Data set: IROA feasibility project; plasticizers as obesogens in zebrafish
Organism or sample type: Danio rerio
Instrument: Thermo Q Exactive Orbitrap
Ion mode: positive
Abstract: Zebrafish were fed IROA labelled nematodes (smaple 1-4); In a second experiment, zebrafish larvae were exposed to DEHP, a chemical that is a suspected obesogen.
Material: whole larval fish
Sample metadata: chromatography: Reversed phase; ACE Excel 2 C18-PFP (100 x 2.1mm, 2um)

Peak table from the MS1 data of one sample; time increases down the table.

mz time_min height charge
186.634 0.74 4.5e4 2
284.106 0.74 4.0e4 -
170.042 0.74 1.4e5 -
119.045 0.74 6.2e4 -
167.092 0.74 3.9e4 -
142.976 0.75 1.6e5 -
144.992 0.75 9.0e4 -
234.108 0.75 8.6e4 -
199.975 0.75 5.5e4 -
107.967 0.75 4.5e4 -
160.987 0.75 1.7e5 -
184.003 0.75 1.0e5 -
326.107 0.75 5.9e4 -
261.119 0.75 4.7e4 -
124.526 0.75 3.8e4 -
149.027 0.75 9.5e4 -
169.045 0.75 4.5e4 -
113.071 0.75 3.8e4 -
188.035 0.76 1.3e5 1
122.586 0.76 8.4e4 -
198.084 0.76 8.3e4 -
173.042 0.76 4.7e4 -
193.997 0.76 3.9e4 -
118.061 0.76 1.2e5 -
194.119 0.76 5.3e4 -
177.007 0.77 3.0e5 1
365.105 0.77 2.9e5 1
207.098 0.77 1.8e5 1
93.055 0.77 1.6e5 -
112.028 0.77 1.1e5 -
76.076 0.77 9.6e4 -
75.044 0.77 5.5e4 -
189.134 0.77 1.3e5 1
192.979 0.77 1.1e5 -
237.062 0.77 9.1e4 -
107.031 0.77 7.8e4 -
204.097 0.77 5.9e4 -
93.020 0.77 4.2e4 -
191.972 0.77 3.7e4 -
200.044 0.78 2.0e5 2
220.557 0.78 8.6e4 2
427.076 0.78 3.7e4 -
172.094 0.78 3.6e4 -
310.112 0.78 2.9e5 1
177.135 0.78 9.4e4 -
356.076 0.78 6.5e4 -
482.184 0.78 5.6e4 -
223.987 0.78 5.5e4 -
274.092 0.78 5.4e4 -
175.144 0.78 4.8e4 -
191.038 0.78 4.5e4 -
195.047 0.79 1.4e5 2
86.060 0.79 7.9e4 -
292.103 0.79 6.6e4 -
152.584 0.79 6.2e4 -
183.539 0.79 4.4e4 -
332.094 0.79 4.4e4 -
90.092 0.79 3.8e4 -
143.579 0.79 1.4e5 -
87.044 0.79 9.7e4 -
137.527 0.79 7.5e4 -
235.164 0.79 4.8e4 -
205.081 0.79 4.7e4 -
172.083 0.79 3.7e4 -
134.117 0.80 2.3e5 1
159.051 0.80 2.1e5 -
128.521 0.80 7.2e4 -
114.055 0.80 7.0e4 -
181.033 0.80 4.7e4 -
128.951 0.80 4.2e4 -
113.032 0.80 7.8e4 -
225.120 0.80 7.3e4 2
116.046 0.80 5.1e4 -
148.113 0.81 6.0e4 -
105.104 0.81 1.2e5 -
97.534 0.81 4.6e4 -
90.503 0.81 4.5e4 -
191.102 0.82 9.9e4 -
243.183 0.82 5.0e4 -
115.086 0.82 1.4e5 -
154.967 0.83 4.4e4 -
522.201 0.84 2.4e5 1
325.113 0.84 2.3e5 1
70.065 0.84 1.4e5 -
138.052 0.84 1.1e5 -
204.171 0.84 7.7e4 -
298.113 0.84 6.5e4 -
487.164 0.84 4.7e4 1
589.128 0.84 4.7e4 -
163.060 0.84 4.6e4 -
117.068 0.84 4.1e4 -
280.051 0.84 8.5e4 1
148.096 0.84 5.8e4 -
264.076 0.84 5.4e4 2
524.147 0.84 5.2e4 2
274.062 0.84 4.0e4 -
99.044 0.84 4.0e4 -
221.112 0.84 3.7e4 -
129.102 0.85 1.2e5 -
360.150 0.85 6.2e4 1
109.029 0.85 5.1e4 -
248.124 0.86 1.6e5 1
200.044 0.86 1.4e5 -
196.080 0.86 1.2e5 -
211.551 0.86 8.3e4 2
191.038 0.86 4.1e4 -
482.185 0.86 3.7e4 -
147.076 0.86 1.8e5 1
161.092 0.87 2.2e5 1
172.977 0.87 5.1e4 -
112.062 0.87 7.4e4 -
166.107 0.87 3.9e4 -
173.051 0.88 1.3e5 -
117.102 0.88 1.0e5 -
271.138 0.88 8.2e4 -
274.157 0.88 8.2e4 -
235.092 0.88 7.9e4 -
136.092 0.88 1.9e5 -
82.026 0.88 1.8e5 -
139.964 0.88 1.4e5 -
288.147 0.88 1.4e5 -
170.032 0.88 1.2e5 -
252.174 0.88 9.2e4 -
249.156 0.88 8.4e4 -
291.165 0.88 7.2e4 -
285.128 0.88 6.6e4 -
126.972 0.88 3.8e4 -
115.050 0.88 3.7e4 -
106.086 0.89 1.5e5 -
139.067 0.89 1.1e5 -
266.164 0.89 9.5e4 -
160.133 0.89 9.3e4 -
162.076 0.89 7.5e4 -
101.034 0.89 4.7e4 -
269.183 0.89 4.7e4 -
175.107 0.89 4.6e4 -
263.146 0.89 4.1e4 -
133.074 0.89 1.9e5 -
90.020 0.90 6.7e4 -
116.107 0.90 4.9e4 -
205.081 0.90 4.1e4 -
253.127 0.91 3.7e4 -
117.085 0.91 2.4e5 -
136.048 0.91 2.3e5 1
90.092 0.91 2.0e5 -
191.102 0.92 1.3e5 1
353.090 0.92 1.1e5 2
193.989 0.92 6.9e4 -
249.107 0.92 4.0e4 -
152.022 0.92 6.5e4 -
160.102 0.92 4.7e4 -
268.112 0.92 4.4e4 -
171.027 0.93 1.1e5 -
148.039 0.93 4.6e4 -
127.072 0.94 9.8e4 1
205.118 0.95 4.0e4 -
140.043 0.95 4.3e4 -
219.098 0.97 6.0e4 -
138.055 0.97 4.2e4 -
282.117 0.97 2.8e5 1
166.102 0.97 9.9e4 2
181.049 0.97 8.1e4 -
169.541 0.97 5.5e4 -
83.022 1.00 2.7e5 -
144.102 1.01 1.1e5 1
175.107 1.01 7.0e4 -
249.108 1.01 4.5e4 -
104.045 1.01 4.3e4 -
126.027 1.01 6.5e4 -
162.007 1.02 1.2e5 -
172.618 1.03 4.5e4 -
129.102 1.04 1.0e5 -
117.102 1.04 5.9e4 -
125.515 1.04 5.4e4 -
116.510 1.04 3.8e4 -
147.112 1.04 1.0e5 -
169.094 1.04 8.7e4 -
157.011 1.04 4.5e4 -
83.022 1.05 2.9e5 -
183.988 1.05 8.4e4 -
148.060 1.06 4.5e4 -
216.072 1.06 4.0e4 -
100.529 1.07 3.7e4 -
185.065 1.07 1.4e5 -
82.537 1.08 1.4e5 -
160.536 1.08 1.3e5 2
90.976 1.08 1.2e5 -
80.050 1.08 4.3e4 -
151.531 1.09 2.8e5 -
227.052 1.09 2.2e5 1
173.164 1.09 1.7e5 1
187.060 1.09 1.6e5 1
163.038 1.09 1.1e5 2
126.066 1.09 7.0e4 -
142.525 1.09 4.9e4 -
289.022 1.09 3.7e4 -
142.047 1.09 5.9e4 -
122.586 1.10 4.5e4 -
158.105 1.11 5.3e4 -
79.520 1.12 9.9e4 -
82.022 1.12 4.6e4 -
90.550 1.13 4.4e4 -
255.096 1.13 9.5e4 1
90.504 1.14 4.9e4 -
123.055 1.14 3.8e4 -
124.079 1.14 1.8e5 -
106.517 1.14 1.1e5 -
118.025 1.14 7.5e4 -
80.021 1.15 3.0e5 -
139.053 1.15 2.3e5 -
137.001 1.15 2.1e5 -
127.513 1.15 2.0e5 -
178.945 1.15 1.7e5 -
240.987 1.15 1.6e5 -
180.984 1.15 1.6e5 -
176.128 1.15 9.2e4 -
146.007 1.15 7.5e4 -
219.972 1.15 7.4e4 -
116.977 1.15 7.2e4 -
138.058 1.15 5.3e4 -
203.999 1.15 5.1e4 -
110.017 1.15 5.1e4 -
117.003 1.15 4.0e4 -
107.000 1.15 1.7e5 -
100.014 1.15 1.2e5 -
88.506 1.15 1.0e5 -
118.508 1.15 8.9e4 -
109.521 1.15 6.3e4 -
196.956 1.15 4.9e4 -
90.548 1.15 4.5e4 -
98.013 1.15 4.2e4 -
97.994 1.15 3.9e4 -
256.960 1.15 3.8e4 -
102.003 1.16 7.7e4 -
129.102 1.16 1.4e5 -
123.103 1.16 5.8e4 -
130.590 1.16 4.2e4 -
92.522 1.17 2.1e5 -
121.096 1.17 1.1e5 -
434.119 1.17 4.6e4 -
268.112 1.17 6.5e4 -
159.112 1.18 1.4e5 1
172.116 1.18 7.1e4 3
91.524 1.18 6.2e4 -
236.110 1.18 5.9e4 -
90.503 1.18 4.6e4 -
187.107 1.19 1.9e5 1
119.018 1.19 1.5e5 -
205.118 1.19 1.3e5 1
244.129 1.19 1.2e5 -
94.515 1.19 1.1e5 -
110.975 1.19 6.0e4 -
201.620 1.19 5.9e4 -
130.526 1.19 5.8e4 -
203.114 1.19 4.8e4 -
216.018 1.19 3.8e4 -
106.023 1.19 1.9e5 -
193.001 1.19 1.8e5 1
188.022 1.19 1.6e5 -
170.012 1.19 1.5e5 -
152.002 1.19 1.0e5 -
128.986 1.19 7.8e4 -
146.997 1.19 7.7e4 -
135.003 1.19 7.0e4 -
165.007 1.19 6.0e4 -
115.530 1.19 5.7e4 -
190.963 1.19 5.1e4 -
515.143 1.21 4.4e4 2
146.117 1.24 1.1e5 1
105.509 1.24 5.0e4 -
82.537 1.25 2.0e5 -
189.123 1.25 6.5e4 -
117.017 1.25 6.4e4 -
161.003 1.25 3.9e4 -
164.994 1.26 5.1e4 -
268.112 1.26 4.2e4 -
273.154 1.27 8.1e4 -
159.112 1.27 1.4e5 1
244.129 1.27 1.2e5 -
236.110 1.27 5.5e4 1
265.137 1.27 4.3e4 -
98.512 1.29 1.7e5 -
219.133 1.29 4.1e4 -
227.086 1.30 3.0e5 1
102.535 1.31 5.5e4 -
180.990 1.31 9.3e4 -
233.124 1.31 4.3e4 -
162.076 1.32 5.2e4 -
211.002 1.33 5.5e4 -
90.550 1.33 3.8e4 -
126.027 1.36 3.8e4 -
90.976 1.37 1.0e5 -
244.129 1.38 4.8e4 -
273.154 1.38 4.2e4 -
176.055 1.40 2.8e5 1
137.023 1.40 6.2e4 -
158.045 1.40 5.7e4 1
198.037 1.41 4.9e4 -
136.062 1.44 1.8e5 1
107.070 1.44 7.8e4 -
124.097 1.44 7.0e4 -
82.537 1.44 1.4e5 -
153.053 1.45 2.0e5 -
291.117 1.45 6.5e4 1
197.115 1.45 4.3e4 -
90.504 1.45 4.1e4 -
325.088 1.45 3.0e5 1
198.062 1.45 5.7e4 -
190.013 1.46 2.7e5 -
82.026 1.46 1.3e5 -
90.976 1.46 1.1e5 -
150.078 1.47 5.2e4 -
173.092 1.48 6.3e4 -
130.602 1.48 4.7e4 -
120.077 1.50 5.5e4 -
130.098 1.54 5.9e4 -
244.092 1.55 2.6e5 1
112.050 1.56 1.9e5 1
169.061 1.57 4.9e4 -
124.063 1.57 4.3e4 -
146.092 1.58 7.5e4 -
82.537 1.60 1.2e5 -
257.096 1.61 3.9e4 -
114.531 1.62 3.7e4 -
115.039 1.63 1.6e5 1
129.055 1.63 7.1e4 -
82.537 1.63 1.0e5 -
79.520 1.63 9.2e4 -
113.060 1.64 1.7e5 -
82.537 1.64 1.2e5 -
125.032 1.67 1.8e5 -
103.050 1.67 1.5e5 -
109.526 1.67 4.0e4 -
89.071 1.71 9.5e4 -
349.053 1.71 5.0e4 -
152.031 1.74 9.4e4 -
134.534 1.74 8.3e4 -
155.031 1.74 5.3e4 -
115.520 1.74 4.0e4 -
189.123 1.74 3.9e4 -
109.029 1.74 3.9e4 -
124.526 1.75 4.0e4 -
331.160 1.75 4.8e4 -
126.027 1.77 4.1e4 -
185.030 1.77 4.0e4 -
169.047 1.80 1.2e5 -
147.065 1.80 7.5e4 -
122.528 1.80 4.5e4 -
131.534 1.80 4.4e4 -
193.623 1.80 3.9e4 -
129.055 1.80 6.8e4 -
361.183 1.82 2.6e5 1
121.072 1.82 1.4e5 -
149.525 1.82 5.2e4 -
180.040 1.82 5.4e4 -
293.999 1.83 3.0e5 -
133.032 1.83 1.6e5 -
243.018 1.83 9.6e4 -
128.009 1.83 8.6e4 -
176.998 1.83 8.0e4 -
217.526 1.83 7.2e4 -
158.030 1.83 6.3e4 -
116.013 1.83 5.8e4 -
108.536 1.83 5.3e4 -
156.509 1.83 4.8e4 -
269.017 1.83 4.2e4 -
297.003 1.83 3.9e4 -
116.024 1.83 2.7e5 -
317.051 1.83 2.6e5 1
419.083 1.83 1.9e5 -
237.010 1.83 1.6e5 -
435.047 1.83 1.5e5 -
255.011 1.83 1.3e5 -
215.078 1.83 1.2e5 -
244.112 1.83 1.1e5 -
149.024 1.83 1.1e5 -
226.014 1.83 9.8e4 1
72.007 1.83 9.4e4 -
126.514 1.83 9.1e4 -
278.027 1.83 9.1e4 -
150.519 1.83 8.7e4 -
148.019 1.83 8.3e4 -
247.998 1.83 7.9e4 -
137.015 1.83 7.8e4 -
146.020 1.83 7.6e4 -
151.042 1.83 7.4e4 -
232.076 1.83 6.9e4 -
297.971 1.83 5.6e4 -
451.021 1.83 4.9e4 -
210.039 1.83 4.7e4 -
633.093 1.83 4.1e4 -
297.032 1.83 4.0e4 -
194.524 1.84 8.1e4 -
223.040 1.84 8.0e4 -
157.026 1.84 7.3e4 -
140.534 1.84 7.2e4 -
171.007 1.84 4.3e4 -
336.024 1.84 3.9e4 -
160.533 1.84 3.8e4 2
237.000 1.85 6.6e4 -
